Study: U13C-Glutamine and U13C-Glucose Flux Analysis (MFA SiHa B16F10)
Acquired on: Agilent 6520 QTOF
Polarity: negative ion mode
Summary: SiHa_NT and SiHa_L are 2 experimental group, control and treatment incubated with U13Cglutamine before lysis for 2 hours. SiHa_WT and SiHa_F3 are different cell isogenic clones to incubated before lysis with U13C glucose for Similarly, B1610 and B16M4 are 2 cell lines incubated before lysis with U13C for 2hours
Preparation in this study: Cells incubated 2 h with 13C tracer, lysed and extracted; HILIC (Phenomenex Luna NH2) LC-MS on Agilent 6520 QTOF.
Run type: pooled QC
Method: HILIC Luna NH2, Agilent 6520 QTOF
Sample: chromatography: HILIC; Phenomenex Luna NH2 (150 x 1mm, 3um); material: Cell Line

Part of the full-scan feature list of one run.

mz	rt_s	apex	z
453.020	1304	1.2e3	-
566.950	1305	3.7e3	-
413.865	1305	2.7e3	-
484.881	1305	2.6e3	-
567.945	1305	2.3e3	-
570.963	1305	2.2e3	-
546.949	1305	2.1e3	-
648.825	1305	1.2e3	-
346.057	1306	4.1e3	-
194.937	1306	3.8e3	-
253.022	1306	2.9e3	-
717.908	1306	2.0e3	-
545.848	1306	2.0e3	-
864.744	1306	1.5e3	-
332.877	1306	1.4e3	-
192.951	1306	1.4e3	-
467.978	1306	1.3e3	-
432.039	1307	1.6e3	-
702.804	1307	1.5e3	-
755.860	1307	1.4e3	-
563.863	1307	1.4e3	-
489.991	1308	1.8e3	-
604.912	1308	1.8e3	-
177.039	1308	1.2e3	-
198.956	1309	1.4e3	-
373.865	1309	1.2e3	-
725.803	1310	1.5e3	-
804.775	1310	1.5e3	1
594.787	1310	1.3e3	-
134.049	1310	1.3e3	-
382.905	1311	1.9e3	-
192.071	1311	1.6e3	-
450.779	1311	1.4e3	-
512.996	1311	1.2e3	-
361.904	1311	1.2e3	-
562.859	1312	2.5e3	-
362.897	1313	2.3e3	-
276.932	1313	1.6e3	-
254.960	1313	1.4e3	-
177.035	1313	1.3e3	-
